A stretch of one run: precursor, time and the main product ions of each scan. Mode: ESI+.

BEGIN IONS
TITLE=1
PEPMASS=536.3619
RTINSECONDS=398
184.0694 999
104.1038 237
536.3617 144
185.0720 96
124.9965 81
518.3583 55
341.2975 52
534.3802 51
258.1054 39
166.0589 34
173.0758 33
519.3564 32
102.0531 27
98.9817 22
END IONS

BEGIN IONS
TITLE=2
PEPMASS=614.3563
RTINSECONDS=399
341.2981 999
176.0883 354
140.0668 317
158.0770 306
560.3237 288
342.3033 260
220.0313 196
294.0692 191
542.3179 153
276.0563 91
561.3347 75
122.0578 75
548.3127 46
184.0710 45
END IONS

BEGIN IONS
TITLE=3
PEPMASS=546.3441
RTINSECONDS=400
146.9789 999
341.2986 933
487.2716 566
184.0701 297
546.3430 228
342.3010 215
488.2740 155
461.2566 135
104.1033 97
443.2496 86
489.2785 84
462.2602 75
207.9942 71
113.0928 71
END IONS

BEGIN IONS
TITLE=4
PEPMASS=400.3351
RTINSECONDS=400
400.3363 999
144.1000 271
341.2626 188
184.0679 147
239.2373 104
95.0828 77
311.9389 74
271.1343 68
359.2383 65
258.1011 60
239.2676 59
341.2263 59
115.9640 56
295.9712 56
END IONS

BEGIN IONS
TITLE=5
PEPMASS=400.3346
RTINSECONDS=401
400.3351 999
341.2605 367
144.0997 138
109.0985 96
117.9579 91
115.9633 72
239.2308 70
137.0462 67
342.2641 67
289.9352 64
311.9383 60
184.0673 60
210.9622 50
163.0074 47
END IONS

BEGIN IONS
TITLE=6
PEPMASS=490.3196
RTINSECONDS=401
318.3087 999
336.3198 481
155.0067 233
319.3106 167
220.2033 145
337.3203 136
416.2863 107
275.2702 105
472.3069 105
109.0985 103
490.3208 91
417.2857 79
234.2143 78
121.0982 66
END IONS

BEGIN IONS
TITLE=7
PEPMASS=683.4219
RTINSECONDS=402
683.4208 999
184.0699 114
387.3237 27
341.2958 25
214.1183 22
248.2039 17
114.1113 13
622.0171 13
267.2594 13
179.9794 12
625.3270 11
646.5035 11
477.3412 11
644.0203 11
END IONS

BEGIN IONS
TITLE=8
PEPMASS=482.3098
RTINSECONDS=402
341.2934 999
342.2958 192
310.2987 151
155.0043 38
311.3014 32
343.2981 24
END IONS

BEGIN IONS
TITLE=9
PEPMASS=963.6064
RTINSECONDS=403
482.3073 999
341.2927 678
464.2967 208
483.3098 200
342.2952 138
421.2542 64
465.2994 47
310.2977 44
484.3118 39
216.0548 37
343.2981 23
END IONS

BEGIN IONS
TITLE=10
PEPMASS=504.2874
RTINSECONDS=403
461.2463 999
341.2927 392
462.2495 286
194.9948 190
443.2350 155
342.2949 124
504.2860 113
477.2104 99
381.2831 60
120.9615 58
308.9317 47
459.1993 43
463.2529 43
176.9845 42
END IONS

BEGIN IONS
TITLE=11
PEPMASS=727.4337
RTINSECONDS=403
727.4334 999
184.0648 111
341.2919 42
724.5251 16
199.0844 14
437.1891 13
505.3642 13
171.1120 13
725.4061 13
227.1229 12
341.1490 12
548.3602 12
312.3187 12
93.9407 11
END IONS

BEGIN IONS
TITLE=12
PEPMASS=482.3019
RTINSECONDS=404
341.2877 999
342.2891 438
310.2928 328
155.0014 87
311.2951 56
343.2914 39
216.0501 38
98.9784 38
173.0105 35
267.2522 31
341.8900 27
109.0950 26
END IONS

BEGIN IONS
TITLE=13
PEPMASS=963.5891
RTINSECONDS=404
341.2867 999
482.2989 827
464.2876 366
483.3001 337
342.2887 264
421.2470 104
465.2898 74
310.2923 70
216.0501 69
484.3023 45
343.2910 26
422.2496 22
END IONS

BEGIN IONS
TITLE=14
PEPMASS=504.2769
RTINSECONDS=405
461.2376 999
341.2842 500
462.2407 270
194.9916 183
443.2261 170
504.2770 122
342.2881 104
477.2014 83
120.9595 81
308.9260 60
381.2736 57
444.2278 54
210.9536 52
176.9804 51
END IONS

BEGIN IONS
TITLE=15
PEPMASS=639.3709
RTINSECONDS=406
639.3702 999
184.0619 553
185.0656 51
186.0690 14
END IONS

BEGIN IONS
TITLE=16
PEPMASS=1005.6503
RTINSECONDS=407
524.3531 999
525.3549 281
184.0664 174
104.1031 72
526.3572 46
506.3410 40
END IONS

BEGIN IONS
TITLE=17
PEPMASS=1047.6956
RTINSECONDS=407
524.3542 999
525.3556 428
184.0668 272
1047.6981 251
104.1032 137
526.3569 65
506.3412 64
627.4461 23
END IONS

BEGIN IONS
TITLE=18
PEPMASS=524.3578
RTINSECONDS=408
184.0700 999
104.1048 500
524.3530 448
185.0697 353
124.9957 329
506.3422 327
341.2922 280
258.1001 164
166.0564 121
507.3452 75
105.1062 67
342.2952 52
186.0706 42
447.2692 36
END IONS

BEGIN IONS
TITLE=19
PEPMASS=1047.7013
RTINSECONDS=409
524.3557 999
525.3568 855
184.0674 485
1047.6986 352
104.1037 317
506.3422 182
526.3574 154
525.1068 52
507.3439 50
627.4470 42
538.3657 42
185.0692 42
END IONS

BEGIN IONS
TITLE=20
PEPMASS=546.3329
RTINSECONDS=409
487.2621 999
104.1031 249
488.2640 214
146.9758 187
546.3324 160
341.2919 155
489.2683 43
342.2950 38
506.3398 24
443.2356 23
END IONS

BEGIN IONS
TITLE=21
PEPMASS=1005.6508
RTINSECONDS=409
524.3521 999
525.3551 249
184.0663 195
104.1031 104
526.3572 58
506.3418 45
END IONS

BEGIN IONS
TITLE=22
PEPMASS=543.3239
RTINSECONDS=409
487.2617 999
104.1032 333
341.2914 214
146.9757 155
488.2636 114
506.3398 69
342.2938 36
443.2366 32
184.0668 27
240.0894 27
477.2088 26
543.3221 24
513.7891 21
180.9504 21
END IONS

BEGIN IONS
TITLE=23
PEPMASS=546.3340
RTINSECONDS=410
487.2632 999
104.1033 313
488.2654 219
146.9765 200
341.2934 168
546.3328 150
489.2678 48
342.2950 45
506.3432 25
443.2379 23
184.0676 22
105.1073 20
END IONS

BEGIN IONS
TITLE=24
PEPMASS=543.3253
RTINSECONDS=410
487.2623 999
104.1032 345
341.2925 196
146.9761 161
488.2647 112
506.3426 77
443.2378 35
184.0666 32
342.2935 32
543.3235 28
240.0908 27
247.1967 24
180.9504 23
506.2725 22
END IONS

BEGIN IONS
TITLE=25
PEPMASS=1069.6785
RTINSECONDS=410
546.3342 999
104.1031 499
487.2622 350
547.3370 257
1069.6799 138
488.2635 88
524.3518 77
538.3683 57
548.3406 52
184.0657 41
105.1051 30
543.8293 28
489.2699 28
543.3243 27
END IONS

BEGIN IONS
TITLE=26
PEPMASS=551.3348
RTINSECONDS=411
551.3364 999
367.3078 239
184.0662 96
368.3101 55
380.3015 47
155.0049 45
506.3423 33
173.0138 30
282.0010 24
104.1038 23
293.2726 20
489.2658 19
98.9805 17
524.3507 17
END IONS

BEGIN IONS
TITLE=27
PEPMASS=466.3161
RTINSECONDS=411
294.3064 999
463.2888 359
464.2924 340
312.3155 286
295.3101 232
313.3187 80
466.3158 72
392.2798 66
155.0060 55
448.3041 44
296.3147 31
449.3081 23
156.0692 23
END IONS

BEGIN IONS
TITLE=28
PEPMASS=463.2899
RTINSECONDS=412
463.2901 999
294.3066 328
312.3158 62
377.1829 40
448.3041 34
337.1544 32
295.3123 24
156.0710 23
186.0801 20
392.2857 13
215.0828 12
199.0858 12
142.0549 11
184.0676 10
END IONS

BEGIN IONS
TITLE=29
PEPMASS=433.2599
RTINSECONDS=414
169.0202 999
112.9964 629
170.0256 123
135.1136 57
94.9869 54
121.0981 53
337.1916 49
169.0689 46
319.2046 42
91.0494 38
184.0684 36
186.0768 36
416.3718 35
119.0854 34
END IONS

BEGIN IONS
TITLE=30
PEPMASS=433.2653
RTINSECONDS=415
169.0229 999
112.9972 505
121.0997 116
170.0253 63
119.0825 52
139.0130 49
94.9871 42
333.1344 33
348.1643 33
159.1281 32
190.9669 32
265.2606 32
311.0307 32
95.0838 30
END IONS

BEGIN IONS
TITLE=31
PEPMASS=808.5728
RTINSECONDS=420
184.0710 999
146.9796 237
808.5739 222
625.5098 198
749.4973 152
603.5306 90
626.5126 69
750.5037 62
185.0728 53
445.2643 32
124.9988 32
466.3257 31
604.5247 31
137.1305 29
END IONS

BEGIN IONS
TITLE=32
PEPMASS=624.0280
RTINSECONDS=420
622.0229 999
539.9997 113
477.9828 53
558.0102 37
393.9649 37
475.9876 24
413.9707 22
624.0281 20
END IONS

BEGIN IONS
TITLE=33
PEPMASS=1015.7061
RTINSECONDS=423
550.3853 999
184.0718 306
551.3879 304
104.1068 138
552.3920 68
532.3731 62
END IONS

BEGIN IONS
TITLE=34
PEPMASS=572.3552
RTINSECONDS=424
513.2839 999
146.9777 324
104.1041 269
514.2863 262
572.3571 200
184.0688 154
367.3108 154
515.2825 60
375.1740 56
469.2498 56
506.3443 45
451.2381 44
333.2043 41
466.3394 40
END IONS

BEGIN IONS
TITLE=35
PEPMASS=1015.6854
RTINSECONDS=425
550.3752 999
184.0702 458
551.3749 395
104.1046 271
466.3163 244
550.4633 103
533.4042 91
288.1833 85
696.3187 82
552.3782 80
526.2711 77
157.0599 73
344.1859 73
658.7436 73
END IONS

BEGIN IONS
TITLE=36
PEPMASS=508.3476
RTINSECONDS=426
508.3477 999
184.0632 686
367.2993 414
104.1016 383
124.9928 365
240.0860 361
181.0156 322
341.2842 216
166.0545 135
368.3036 105
336.3105 85
342.2881 77
154.9987 45
98.9818 44
END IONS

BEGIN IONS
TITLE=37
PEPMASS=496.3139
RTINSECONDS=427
184.0626 999
355.3039 428
104.1017 354
356.3019 264
413.3022 185
124.9963 176
155.0034 167
292.2889 140
414.3068 119
282.2731 117
394.1833 114
125.0907 113
414.6588 113
185.9931 111
END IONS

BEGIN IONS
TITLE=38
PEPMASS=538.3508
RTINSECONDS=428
184.0606 999
104.0994 220
538.3501 197
457.3185 132
355.2924 104
458.3220 91
185.0637 82
520.3438 63
124.9905 60
341.2826 60
356.2940 43
105.1047 38
258.0911 34
258.0176 31
END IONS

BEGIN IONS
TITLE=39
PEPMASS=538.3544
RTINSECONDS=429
184.0612 999
104.1002 196
457.3260 125
185.0651 123
538.3558 119
124.9893 87
337.1835 76
341.2815 76
458.3248 74
355.2996 61
282.2665 54
520.3422 47
506.3367 44
258.0955 38
END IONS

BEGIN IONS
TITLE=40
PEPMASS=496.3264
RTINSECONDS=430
355.3109 999
356.3139 281
324.3163 179
184.0664 118
155.0043 66
216.0561 61
325.3205 45
357.3190 37
435.2723 34
299.2857 33
198.0462 33
496.3193 32
173.0173 28
98.9811 28
END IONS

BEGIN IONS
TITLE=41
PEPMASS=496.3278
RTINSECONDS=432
355.3106 999
356.3141 337
324.3174 222
184.0679 123
155.0065 108
173.0145 72
325.3198 65
357.3177 45
281.2734 38
104.1069 32
123.1130 28
125.1293 28
198.0475 27
98.9813 26
END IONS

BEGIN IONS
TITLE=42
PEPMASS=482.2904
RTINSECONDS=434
341.2796 999
342.2841 260
310.2878 142
123.1086 81
184.0650 71
98.9750 64
104.0987 63
154.9985 63
109.0945 62
95.0788 55
216.0483 48
480.3063 42
311.2964 41
185.0615 40
END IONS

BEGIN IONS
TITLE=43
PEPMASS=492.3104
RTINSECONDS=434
320.3087 999
338.3174 255
321.3116 229
492.3087 139
474.2969 131
418.2734 103
355.2944 72
339.3218 64
322.3164 64
154.9978 63
184.0585 57
98.9808 39
198.0374 38
419.2823 28
END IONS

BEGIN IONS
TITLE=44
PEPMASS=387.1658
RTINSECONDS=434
175.0028 999
331.1078 306
231.0622 206
275.0451 175
119.0773 134
101.0557 126
176.0074 112
107.0766 104
266.9791 103
323.0426 100
120.0822 98
132.0865 97
245.0582 97
157.0678 93
END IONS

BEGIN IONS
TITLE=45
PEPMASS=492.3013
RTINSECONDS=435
320.3019 999
338.3108 397
321.3051 262
492.3005 186
154.9974 112
474.2910 103
418.2701 92
339.3131 69
184.0556 48
340.3152 40
475.2930 36
355.2867 34
98.9756 32
142.0145 25
END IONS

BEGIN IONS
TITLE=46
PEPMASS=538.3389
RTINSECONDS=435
184.0566 999
104.0977 221
538.3387 213
185.0596 72
520.3287 51
124.9879 49
258.0873 38
355.2886 35
166.0469 31
521.3301 23
END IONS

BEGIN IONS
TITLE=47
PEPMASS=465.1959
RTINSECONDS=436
465.1958 999
294.2878 534
409.1401 178
295.2904 150
312.2957 105
392.2564 80
154.9951 70
463.2642 67
309.0959 59
142.0118 55
410.1465 52
353.0788 51
448.2803 49
202.9921 49
END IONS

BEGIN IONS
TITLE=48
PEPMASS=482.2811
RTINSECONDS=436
341.2743 999
342.2762 406
310.2808 284
154.9961 105
124.9899 88
311.2864 65
267.2434 61
343.2793 61
223.0895 58
397.1545 52
340.2567 49
135.1026 42
401.0878 42
339.2547 41
END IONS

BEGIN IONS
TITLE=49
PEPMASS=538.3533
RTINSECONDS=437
184.0615 999
104.1005 205
538.3522 189
185.0641 84
124.9919 72
258.0917 51
355.2976 46
520.3429 41
END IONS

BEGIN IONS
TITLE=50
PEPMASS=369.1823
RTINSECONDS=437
119.0779 999
133.0565 194
135.0723 119
107.0795 96
120.0803 91
159.1073 84
105.0644 73
115.0479 43
108.0834 42
136.0754 42
131.0728 41
117.0618 40
366.8279 40
175.0035 39
END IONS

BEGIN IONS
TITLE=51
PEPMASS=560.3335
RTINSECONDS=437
501.2638 999
146.9711 387
104.1007 380
506.3311 277
560.3281 270
184.0596 268
502.2679 223
355.2927 206
337.1845 172
506.4045 166
177.1584 150
112.0706 148
147.0209 141
457.2376 139
END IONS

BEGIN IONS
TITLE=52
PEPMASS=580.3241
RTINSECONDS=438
294.2964 999
189.0627 906
392.2679 855
439.3116 675
295.2975 346
184.0603 341
307.2801 310
171.0546 272
393.2657 225
115.0305 208
140.0634 202
133.0570 165
154.9974 165
440.3174 163
END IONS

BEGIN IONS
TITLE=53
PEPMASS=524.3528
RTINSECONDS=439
184.0671 999
341.2925 223
104.1035 218
524.3527 146
506.3405 95
124.9942 86
521.3229 67
522.3290 59
185.0670 58
342.2906 46
173.0144 44
354.2838 39
258.0996 39
98.9805 33
END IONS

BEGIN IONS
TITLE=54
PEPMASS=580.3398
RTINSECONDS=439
439.3250 999
184.0672 533
392.2828 399
341.2928 378
440.3298 314
155.0043 306
294.3082 226
173.0705 209
189.0678 209
209.0129 190
393.2824 180
133.0613 176
158.0788 176
115.0307 167
END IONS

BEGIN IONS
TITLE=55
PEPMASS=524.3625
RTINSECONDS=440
184.0702 999
341.2984 271
104.1060 173
524.3630 142
521.3356 75
342.3008 74
185.0717 72
124.9972 68
258.1055 56
155.0066 49
522.3417 49
166.0593 45
173.0170 36
186.0748 34
END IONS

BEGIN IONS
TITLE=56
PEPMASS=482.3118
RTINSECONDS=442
341.2965 999
308.3225 582
342.2986 195
310.3010 172
309.3259 136
326.3359 134
155.0056 100
311.2999 88
343.3003 83
327.3352 75
109.0999 75
216.0559 75
479.3087 65
123.1100 64
END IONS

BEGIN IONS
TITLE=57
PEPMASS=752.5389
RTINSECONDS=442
361.2629 999
184.0683 942
392.2776 419
307.2900 274
362.2635 235
612.5306 204
185.0762 199
107.0810 185
613.5344 178
466.3185 171
611.5273 156
502.3187 155
269.2186 151
294.3160 151
END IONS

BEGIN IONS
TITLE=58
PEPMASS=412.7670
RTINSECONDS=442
337.1956 999
319.1867 544
184.0672 278
338.2007 262
163.0116 258
323.2146 213
341.2265 156
124.9946 151
339.2056 127
180.9544 114
321.1992 107
320.1902 105
110.9748 103
355.2090 93
END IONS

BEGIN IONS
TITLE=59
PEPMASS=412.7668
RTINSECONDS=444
337.1956 999
319.1873 678
163.0106 504
320.1891 345
184.0708 298
323.2198 207
180.9515 196
338.1982 179
339.2084 165
341.2229 151
355.2041 151
359.2373 149
136.9997 138
342.1926 137
END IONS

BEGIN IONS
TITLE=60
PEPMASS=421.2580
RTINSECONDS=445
155.0062 999
98.9806 561
163.0118 351
184.0671 298
165.0147 250
334.1626 245
355.2090 240
185.0717 221
339.2114 204
199.0244 183
335.1594 178
225.0357 177
331.1989 167
109.0968 165
END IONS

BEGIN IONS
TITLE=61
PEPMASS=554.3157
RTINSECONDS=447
369.3158 999
370.3190 250
173.0107 136
155.0014 136
382.3109 85
106.0420 44
449.2782 44
98.9799 36
295.2817 35
383.3136 34
506.3351 33
337.1833 32
184.0596 30
157.0039 25
END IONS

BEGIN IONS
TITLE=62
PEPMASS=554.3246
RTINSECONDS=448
369.3221 999
370.3250 218
155.0045 185
382.3161 159
173.0139 104
98.9800 78
449.2838 40
371.3291 36
106.0448 35
383.3184 35
295.2871 34
109.0962 30
313.2966 27
450.2860 20
END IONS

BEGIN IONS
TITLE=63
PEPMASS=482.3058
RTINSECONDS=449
308.3188 999
341.2923 746
309.3225 302
326.3301 289
155.0034 216
480.3208 138
342.2973 128
406.2923 124
310.3207 101
310.2968 98
327.3323 89
462.3187 82
463.3131 82
184.0697 69
END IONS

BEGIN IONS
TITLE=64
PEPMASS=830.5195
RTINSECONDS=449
184.0666 999
647.4601 848
771.4501 767
830.5202 677
772.4531 330
648.4594 303
649.4778 219
773.4691 143
146.9785 136
185.0687 135
124.9962 100
262.0446 96
650.2308 78
184.1031 74
END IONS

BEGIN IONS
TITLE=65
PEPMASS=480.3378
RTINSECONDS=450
308.3253 999
341.3009 340
326.3362 253
480.3382 164
309.3311 158
462.3290 107
327.3387 107
155.0079 93
406.3005 75
98.9817 75
342.3027 59
477.3151 55
184.0687 53
310.3104 48
END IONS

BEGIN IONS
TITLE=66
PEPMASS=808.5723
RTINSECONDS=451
184.0725 999
808.5734 113
146.9803 101
185.0749 57
625.5138 38
749.5054 37
650.4366 36
603.5298 25
790.5550 25
END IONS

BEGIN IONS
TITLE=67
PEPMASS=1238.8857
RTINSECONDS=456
184.0725 999
786.5968 471
787.6003 235
788.6016 90
185.0757 85
END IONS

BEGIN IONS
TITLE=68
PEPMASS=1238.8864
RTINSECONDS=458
184.0724 999
786.5981 418
787.6008 230
185.0754 75
788.6052 54
END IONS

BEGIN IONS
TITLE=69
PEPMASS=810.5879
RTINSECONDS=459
184.0704 999
146.9793 152
625.5071 122
808.5722 88
810.5896 80
185.0728 76
749.4968 63
626.5068 53
603.5240 47
750.5048 44
627.5209 34
124.9993 26
604.5279 24
END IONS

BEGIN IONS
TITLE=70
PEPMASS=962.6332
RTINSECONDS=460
369.3307 999
510.3480 825
370.3347 300
511.3506 287
492.3376 237
449.2954 152
341.2957 124
216.0599 105
184.0715 62
155.0062 60
493.3423 58
338.3387 57
371.3358 51
369.3843 37
END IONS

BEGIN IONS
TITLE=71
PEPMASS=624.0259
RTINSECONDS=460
622.0226 999
539.9991 105
477.9821 51
558.0084 38
475.9865 30
393.9661 26
455.9804 22
413.9693 21
624.0265 21
END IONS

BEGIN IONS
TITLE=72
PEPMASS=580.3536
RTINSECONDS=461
395.3462 999
396.3490 340
155.0071 253
173.0171 214
408.3398 185
321.3107 144
98.9831 109
397.3518 54
475.3102 50
109.0997 44
303.2994 42
409.3431 39
106.0489 38
242.0419 37
END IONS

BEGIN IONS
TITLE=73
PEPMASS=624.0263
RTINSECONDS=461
622.0224 999
539.9987 121
477.9830 42
558.0088 39
393.9654 31
475.9868 30
455.9822 26
624.0255 22
331.9488 20
END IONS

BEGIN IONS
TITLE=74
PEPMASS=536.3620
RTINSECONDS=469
395.3449 999
396.3475 311
364.3503 265
184.0690 151
377.3347 92
365.3533 89
321.3108 84
173.0185 68
397.3521 65
155.0071 59
198.0477 59
366.3294 59
216.0607 52
384.3378 52
END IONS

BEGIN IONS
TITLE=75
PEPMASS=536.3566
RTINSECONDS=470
395.3404 999
364.3447 298
396.3427 273
155.0068 91
365.3490 83
321.3055 77
506.3418 75
184.0687 64
173.0151 62
135.1107 51
216.0544 48
534.4084 42
320.3221 42
98.9803 41
END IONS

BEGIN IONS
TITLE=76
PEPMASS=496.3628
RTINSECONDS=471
184.0684 999
98.9825 370
322.3368 370
173.0155 326
142.0234 297
453.3250 285
124.9961 202
155.0057 191
104.1037 183
124.0117 182
355.3480 182
311.3283 167
141.1568 165
356.3474 152
END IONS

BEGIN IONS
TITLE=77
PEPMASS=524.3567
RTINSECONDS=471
184.0676 999
341.2956 302
337.1956 210
506.3472 194
104.1034 152
524.3600 135
124.9969 104
342.2999 104
319.1869 100
507.3425 95
173.0139 83
185.0706 76
478.3101 64
258.0992 52
END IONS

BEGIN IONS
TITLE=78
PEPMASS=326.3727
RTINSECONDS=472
326.3727 999
186.2181 282
187.2225 42
184.2040 35
285.1636 11
185.2034 11
253.8875 7
303.1760 6
316.3360 6
249.8684 6
243.1772 6
END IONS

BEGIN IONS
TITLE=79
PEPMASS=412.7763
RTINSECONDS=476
337.2043 999
319.1943 489
359.2491 260
124.9990 257
163.0144 252
320.1953 240
338.2052 235
166.0630 211
136.9969 151
323.2242 148
322.2113 146
311.2872 140
342.2339 137
181.0278 133
END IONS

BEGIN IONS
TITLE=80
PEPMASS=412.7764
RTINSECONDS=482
337.2026 999
319.1912 617
163.0144 225
184.0726 216
338.2089 201
125.0000 174
321.2016 142
341.2311 105
320.1945 101
323.2217 101
339.2115 99
301.1819 94
240.0346 76
255.1366 75
END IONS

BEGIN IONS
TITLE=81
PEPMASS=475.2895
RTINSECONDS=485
307.1048 999
251.0429 861
363.1667 803
308.1084 229
364.1695 229
252.0459 182
419.2292 94
184.0688 71
307.1729 57
134.9813 48
309.1072 44
175.0146 42
420.2390 39
325.1135 37
END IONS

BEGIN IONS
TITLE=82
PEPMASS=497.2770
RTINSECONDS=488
184.0720 999
497.2771 683
322.3440 309
441.2090 274
442.2161 191
155.0096 142
323.3429 121
224.0196 110
265.1340 100
240.0130 92
356.3120 92
340.3611 90
165.1281 84
392.2739 83
END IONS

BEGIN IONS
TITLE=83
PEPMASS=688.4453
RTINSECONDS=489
184.0704 999
688.4427 118
185.0721 108
186.0750 52
124.9956 29
503.3624 25
627.3607 22
END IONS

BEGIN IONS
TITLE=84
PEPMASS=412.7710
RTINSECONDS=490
337.1994 999
319.1895 754
163.0124 434
338.2051 303
124.9980 188
112.9891 164
184.0695 158
320.1925 134
323.2236 128
355.2084 121
312.2977 109
359.2413 89
339.2117 87
326.6935 81
END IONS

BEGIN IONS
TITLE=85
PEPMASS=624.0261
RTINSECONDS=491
622.0225 999
539.9988 113
477.9825 53
558.0107 43
393.9652 30
475.9872 26
455.9816 22
413.9701 21
415.9658 21
END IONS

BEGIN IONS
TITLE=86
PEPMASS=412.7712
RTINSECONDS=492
337.1998 999
319.1889 598
338.2042 290
320.1905 277
355.2063 236
163.0102 230
124.9968 214
341.2313 190
339.2106 150
184.0694 138
359.2465 122
311.2939 109
162.9433 96
356.2070 88
END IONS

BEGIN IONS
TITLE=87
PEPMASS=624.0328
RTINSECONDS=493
622.0286 999
540.0051 119
558.0146 49
477.9876 43
393.9687 40
475.9925 38
455.9850 35
413.9755 27
624.0323 24
415.9715 23
331.9514 22
END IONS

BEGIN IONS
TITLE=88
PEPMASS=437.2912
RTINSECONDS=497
112.9970 999
169.0209 897
184.0671 136
170.0268 68
124.9997 65
94.9882 41
99.0810 39
157.0148 38
136.9964 38
163.9823 37
349.2150 37
435.3304 37
209.0156 37
109.1005 36
END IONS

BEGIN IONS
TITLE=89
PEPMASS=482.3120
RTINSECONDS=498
341.2963 999
310.3011 270
342.3033 249
339.2800 197
169.0196 142
156.9575 132
341.3374 115
264.8551 111
195.9636 99
205.0459 90
211.0148 90
257.9585 90
439.2585 90
367.3076 88
END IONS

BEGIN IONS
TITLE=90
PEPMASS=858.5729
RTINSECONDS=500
184.0709 999
858.5715 403
675.5052 284
676.5098 210
799.4994 206
800.5074 111
677.5200 57
185.0730 53
856.5589 43
124.9964 39
478.3287 38
801.5073 35
271.2368 32
797.4756 31
END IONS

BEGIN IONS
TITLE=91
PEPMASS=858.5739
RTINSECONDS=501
184.0713 999
799.5032 310
675.5080 309
858.5722 299
676.5102 154
800.5063 133
185.0733 88
341.2964 42
801.5203 42
496.3608 39
672.4328 34
232.1046 33
157.1040 32
521.3953 31
END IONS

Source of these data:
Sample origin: Homo sapiens
Mass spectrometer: maXis
Preparation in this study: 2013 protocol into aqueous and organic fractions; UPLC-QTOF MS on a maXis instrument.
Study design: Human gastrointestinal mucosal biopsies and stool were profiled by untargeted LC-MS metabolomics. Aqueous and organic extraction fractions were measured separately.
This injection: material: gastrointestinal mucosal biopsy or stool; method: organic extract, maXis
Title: Human dataset
